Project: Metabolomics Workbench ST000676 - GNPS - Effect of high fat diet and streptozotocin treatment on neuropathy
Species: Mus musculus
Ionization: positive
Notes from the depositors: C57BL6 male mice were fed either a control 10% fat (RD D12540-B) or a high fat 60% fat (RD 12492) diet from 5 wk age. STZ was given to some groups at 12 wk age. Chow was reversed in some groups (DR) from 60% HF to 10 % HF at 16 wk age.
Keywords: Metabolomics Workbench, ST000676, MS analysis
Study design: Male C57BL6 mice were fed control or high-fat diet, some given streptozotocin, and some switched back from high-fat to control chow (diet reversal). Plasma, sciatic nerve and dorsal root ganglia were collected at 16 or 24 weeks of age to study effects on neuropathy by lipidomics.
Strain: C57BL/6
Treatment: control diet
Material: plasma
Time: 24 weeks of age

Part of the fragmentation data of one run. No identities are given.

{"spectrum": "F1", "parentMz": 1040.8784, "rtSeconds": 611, "peak_list": {"88.114": 61, "210.990": 24, "852.751": 37, "955.774": 33, "980.709": 33, "987.766": 100, "1005.759": 47, "1005.812": 27, "1023.676": 71, "1023.809": 34}}

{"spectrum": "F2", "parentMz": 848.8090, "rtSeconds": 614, "peak_list": {"548.477": 21, "549.485": 38, "550.494": 63, "551.496": 67, "573.489": 22, "574.493": 73, "575.499": 100, "576.509": 71, "577.511": 84, "831.738": 29}}

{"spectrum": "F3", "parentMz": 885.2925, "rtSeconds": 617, "peak_list": {"563.509": 27, "564.506": 14, "575.509": 8, "580.832": 28, "581.836": 18, "612.890": 16, "613.893": 9, "866.841": 25, "867.848": 8, "885.289": 100}}

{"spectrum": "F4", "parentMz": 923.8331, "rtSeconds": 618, "peak_list": {"575.505": 40, "576.508": 58, "577.519": 80, "578.523": 100, "602.525": 35, "604.540": 29, "623.505": 27, "624.509": 51, "650.524": 55, "906.768": 72}}

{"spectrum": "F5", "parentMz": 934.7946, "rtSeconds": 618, "peak_list": {"264.267": 3, "578.526": 2, "589.520": 13, "612.611": 5, "613.522": 3, "630.619": 12, "647.509": 2, "916.852": 34, "917.765": 5, "934.796": 100}}

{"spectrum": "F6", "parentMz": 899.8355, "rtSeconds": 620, "peak_list": {"575.506": 22, "576.509": 36, "599.506": 61, "600.509": 91, "601.521": 59, "602.524": 88, "603.538": 33, "604.540": 59, "626.525": 39, "882.768": 100}}

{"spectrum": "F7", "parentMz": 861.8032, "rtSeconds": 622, "peak_list": {"561.486": 37, "562.492": 74, "563.503": 59, "564.509": 100, "575.501": 33, "576.508": 74, "587.507": 41, "588.508": 77, "602.524": 67, "844.749": 32}}

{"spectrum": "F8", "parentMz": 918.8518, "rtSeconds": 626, "peak_list": {"88.113": 9, "612.888": 9, "613.893": 100, "614.898": 54, "615.899": 4, "918.850": 32}}

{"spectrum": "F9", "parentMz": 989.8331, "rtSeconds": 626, "peak_list": {"88.112": 100, "89.114": 13, "621.513": 4, "907.744": 8, "907.776": 24, "929.734": 58, "931.764": 12, "931.799": 6, "945.744": 5, "989.847": 62}}

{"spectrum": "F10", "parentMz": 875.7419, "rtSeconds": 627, "peak_list": {"263.237": 10, "575.502": 77, "576.506": 95, "577.517": 69, "578.521": 88, "601.518": 73, "602.522": 100, "603.537": 22, "604.536": 39, "858.765": 56}}

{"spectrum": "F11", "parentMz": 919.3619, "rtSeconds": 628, "peak_list": {"611.933": 2, "612.890": 14, "613.893": 70, "614.896": 88, "615.905": 21, "616.522": 1, "616.901": 1, "916.423": 4, "919.358": 100}}

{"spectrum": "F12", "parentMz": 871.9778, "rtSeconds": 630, "peak_list": {"287.283": 23, "369.350": 64, "573.499": 51, "574.493": 36, "575.504": 34, "576.529": 35, "599.510": 100, "600.503": 42, "784.575": 72, "854.757": 49}}

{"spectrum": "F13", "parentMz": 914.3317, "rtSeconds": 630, "peak_list": {"608.860": 6, "609.869": 46, "610.877": 51, "611.882": 41, "612.889": 26, "613.894": 11, "614.893": 2, "911.409": 2, "914.330": 100}}

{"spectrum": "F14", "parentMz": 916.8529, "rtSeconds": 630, "peak_list": {"610.870": 3, "611.881": 35, "612.887": 100, "613.893": 57, "614.898": 6, "914.425": 1}}

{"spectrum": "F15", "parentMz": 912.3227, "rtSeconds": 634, "peak_list": {"591.536": 9, "607.857": 16, "608.862": 16, "609.869": 14, "610.874": 10, "611.885": 7, "612.887": 4, "894.861": 2, "895.789": 2, "912.319": 100}}

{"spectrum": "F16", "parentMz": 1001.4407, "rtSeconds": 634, "peak_list": {"88.113": 1, "102.128": 13, "652.561": 1, "654.540": 1, "655.566": 4, "656.569": 4, "679.544": 2, "680.560": 2, "920.596": 4, "1001.448": 100}}

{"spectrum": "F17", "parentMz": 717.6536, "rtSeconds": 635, "peak_list": {"329.248": 13, "330.253": 13, "369.355": 35, "370.356": 90, "371.362": 100, "372.366": 53, "395.370": 20, "396.372": 25, "398.389": 10, "700.618": 35}}

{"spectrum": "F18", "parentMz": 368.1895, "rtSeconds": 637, "peak_list": {"60.048": 1, "88.112": 100, "89.115": 42, "90.119": 10, "102.091": 2, "102.128": 3, "102.136": 1, "175.144": 2, "326.341": 1, "351.239": 2}}

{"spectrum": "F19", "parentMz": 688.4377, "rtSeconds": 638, "peak_list": {"135.115": 4, "147.113": 4, "243.211": 6, "257.230": 3, "295.226": 5, "369.352": 100, "370.350": 11, "393.298": 11, "671.483": 3, "671.523": 8}}

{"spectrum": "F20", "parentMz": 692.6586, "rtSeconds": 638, "peak_list": {"135.116": 2, "147.116": 2, "161.132": 3, "162.136": 2, "243.211": 2, "244.214": 2, "369.353": 52, "370.356": 100, "371.360": 72, "675.603": 5}}

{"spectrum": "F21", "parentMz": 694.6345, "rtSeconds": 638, "peak_list": {"369.352": 11, "370.355": 40, "371.360": 63, "372.363": 48, "373.367": 12, "407.259": 2, "579.538": 100, "677.528": 2, "677.604": 3, "694.636": 45}}

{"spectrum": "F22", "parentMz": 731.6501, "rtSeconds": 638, "peak_list": {"59.062": 14, "184.073": 2, "383.376": 2, "384.370": 13, "384.394": 1, "385.376": 14, "386.380": 9, "409.403": 1, "410.385": 3, "731.652": 100}}

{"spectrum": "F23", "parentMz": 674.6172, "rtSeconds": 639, "peak_list": {"306.250": 11, "369.352": 78, "370.356": 100, "386.312": 10, "397.320": 7, "465.372": 7, "466.376": 7, "550.480": 7, "614.194": 7, "639.455": 9}}

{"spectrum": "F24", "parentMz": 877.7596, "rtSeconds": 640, "peak_list": {"265.253": 5, "575.505": 6, "576.509": 12, "577.519": 79, "578.523": 100, "580.535": 8, "603.535": 61, "604.539": 83, "860.784": 18, "875.009": 6}}

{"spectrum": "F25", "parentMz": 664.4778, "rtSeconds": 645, "peak_list": {"147.119": 6, "369.351": 100, "377.245": 3, "552.351": 4, "608.387": 4, "608.407": 6, "629.531": 17, "647.538": 19, "647.564": 6, "664.481": 18}}

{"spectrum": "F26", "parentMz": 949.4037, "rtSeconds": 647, "peak_list": {"301.143": 8, "603.535": 3, "612.890": 11, "613.892": 8, "629.552": 2, "644.950": 22, "645.949": 12, "671.558": 2, "671.578": 2, "949.409": 100}}

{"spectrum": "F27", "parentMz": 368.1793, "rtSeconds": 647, "peak_list": {"88.112": 100, "89.115": 49, "90.120": 6, "102.090": 2, "102.125": 2, "159.119": 2, "199.963": 5, "199.978": 2, "323.310": 6, "351.331": 1}}

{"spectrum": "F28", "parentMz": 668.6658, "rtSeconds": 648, "peak_list": {"135.116": 2, "147.115": 2, "148.120": 1, "161.132": 2, "162.136": 1, "243.209": 1, "244.213": 2, "369.352": 41, "370.356": 100, "371.359": 74}}

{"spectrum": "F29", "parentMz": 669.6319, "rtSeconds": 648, "peak_list": {"147.114": 2, "148.120": 2, "161.132": 1, "162.137": 2, "245.218": 2, "369.354": 22, "370.356": 78, "371.359": 100, "372.362": 42, "669.631": 86}}

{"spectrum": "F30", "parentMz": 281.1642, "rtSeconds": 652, "peak_list": {"121.028": 3, "122.032": 3, "123.035": 3, "149.023": 51, "150.027": 65, "151.028": 100, "205.085": 4, "206.090": 7, "207.092": 18, "281.166": 20}}

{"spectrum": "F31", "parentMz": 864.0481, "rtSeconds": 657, "peak_list": {"535.508": 3, "536.518": 5, "563.540": 49, "564.542": 100, "589.555": 6, "590.561": 17, "592.575": 11, "603.540": 6, "604.536": 12, "846.799": 18}}

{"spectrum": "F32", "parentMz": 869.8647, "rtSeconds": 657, "peak_list": {"254.256": 1, "579.536": 16, "580.539": 65, "581.542": 100, "582.545": 86, "867.055": 2}}

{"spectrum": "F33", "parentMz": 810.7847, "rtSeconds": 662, "peak_list": {"184.073": 24, "321.214": 2, "369.351": 4, "370.359": 5, "537.523": 100, "551.504": 12, "565.555": 9, "750.581": 33, "793.772": 12, "810.793": 44}}

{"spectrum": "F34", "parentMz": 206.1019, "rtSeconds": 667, "peak_list": {"104.993": 10, "116.051": 10, "119.027": 33, "127.956": 11, "149.024": 33, "150.025": 100, "164.951": 31, "164.963": 16, "171.099": 19, "206.101": 16}}

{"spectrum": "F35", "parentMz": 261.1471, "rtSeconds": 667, "peak_list": {"95.085": 26, "98.975": 100, "99.979": 30, "141.000": 24, "158.994": 77, "159.998": 51, "160.027": 26, "201.067": 58, "220.095": 30, "242.971": 32}}

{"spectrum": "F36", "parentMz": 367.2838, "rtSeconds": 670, "peak_list": {"88.112": 100, "89.116": 35, "322.314": 2}}

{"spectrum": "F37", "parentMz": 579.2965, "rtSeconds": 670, "peak_list": {"301.141": 100, "579.293": 21}}

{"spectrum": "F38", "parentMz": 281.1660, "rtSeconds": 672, "peak_list": {"121.029": 4, "122.031": 3, "123.033": 3, "149.023": 54, "150.025": 78, "151.028": 100, "205.090": 4, "206.089": 8, "207.091": 19, "281.165": 22}}

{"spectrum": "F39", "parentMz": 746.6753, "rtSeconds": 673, "peak_list": {"135.118": 2, "147.118": 3, "161.126": 3, "184.072": 2, "233.227": 2, "259.241": 2, "369.351": 100, "642.855": 3, "729.536": 2, "746.683": 42}}

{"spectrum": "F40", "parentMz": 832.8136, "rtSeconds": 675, "peak_list": {"184.076": 3, "533.529": 5, "535.545": 39, "559.549": 43, "561.566": 14, "649.517": 11, "773.494": 6, "773.526": 5, "815.794": 7, "832.819": 100}}

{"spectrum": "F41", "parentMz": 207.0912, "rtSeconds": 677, "peak_list": {"80.951": 24, "105.033": 10, "121.973": 11, "124.937": 8, "128.959": 8, "148.102": 9, "150.021": 20, "151.024": 17, "165.965": 100, "189.167": 12}}

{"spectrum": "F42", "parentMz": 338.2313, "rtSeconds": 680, "peak_list": {"59.062": 43, "60.065": 9, "60.083": 27, "88.109": 3, "149.024": 10, "205.081": 5, "279.157": 11, "321.180": 5, "321.317": 15, "338.229": 100}}

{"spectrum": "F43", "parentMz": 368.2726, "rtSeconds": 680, "peak_list": {"88.113": 100, "89.115": 43, "90.120": 7, "102.127": 2, "199.966": 5, "301.147": 3, "323.318": 6, "333.283": 3, "351.238": 4, "368.273": 62}}

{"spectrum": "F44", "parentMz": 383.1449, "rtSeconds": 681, "peak_list": {"102.127": 1, "104.994": 1, "301.143": 100, "383.150": 11}}

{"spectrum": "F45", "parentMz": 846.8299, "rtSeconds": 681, "peak_list": {"547.480": 6, "547.545": 11, "549.565": 36, "549.599": 4, "561.572": 3, "573.499": 4, "573.562": 24, "575.510": 8, "575.579": 7, "846.829": 100}}

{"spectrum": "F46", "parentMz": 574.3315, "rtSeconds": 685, "peak_list": {"149.022": 37, "205.085": 32, "279.158": 100, "296.185": 3, "574.337": 5}}

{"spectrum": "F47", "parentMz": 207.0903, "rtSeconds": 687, "peak_list": {"80.952": 13, "105.028": 17, "121.974": 10, "149.022": 14, "150.023": 14, "151.029": 20, "152.943": 12, "165.962": 100, "171.963": 25, "190.086": 16}}

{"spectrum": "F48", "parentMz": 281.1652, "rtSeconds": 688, "peak_list": {"121.028": 3, "122.031": 4, "123.032": 2, "149.023": 53, "150.026": 83, "151.028": 100, "205.085": 5, "206.090": 10, "207.093": 22, "281.166": 27}}

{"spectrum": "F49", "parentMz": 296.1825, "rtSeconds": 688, "peak_list": {"121.028": 4, "149.023": 100, "205.086": 18, "279.160": 17}}

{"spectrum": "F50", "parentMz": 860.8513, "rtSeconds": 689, "peak_list": {"533.536": 3, "559.550": 10, "561.565": 20, "563.579": 35, "587.580": 10, "589.586": 5, "589.614": 3, "843.818": 2, "843.912": 2, "860.845": 100}}

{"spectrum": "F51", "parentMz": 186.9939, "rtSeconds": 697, "peak_list": {"54.940": 4, "88.023": 3, "104.991": 100, "113.972": 2, "123.085": 2, "127.954": 10, "145.098": 4, "145.964": 8, "169.965": 17, "186.994": 52}}

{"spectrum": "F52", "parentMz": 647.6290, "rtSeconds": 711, "peak_list": {"301.140": 2, "441.304": 1, "647.637": 100}}

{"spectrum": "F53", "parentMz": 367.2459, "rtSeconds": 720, "peak_list": {"88.112": 100, "89.115": 35, "322.310": 2}}
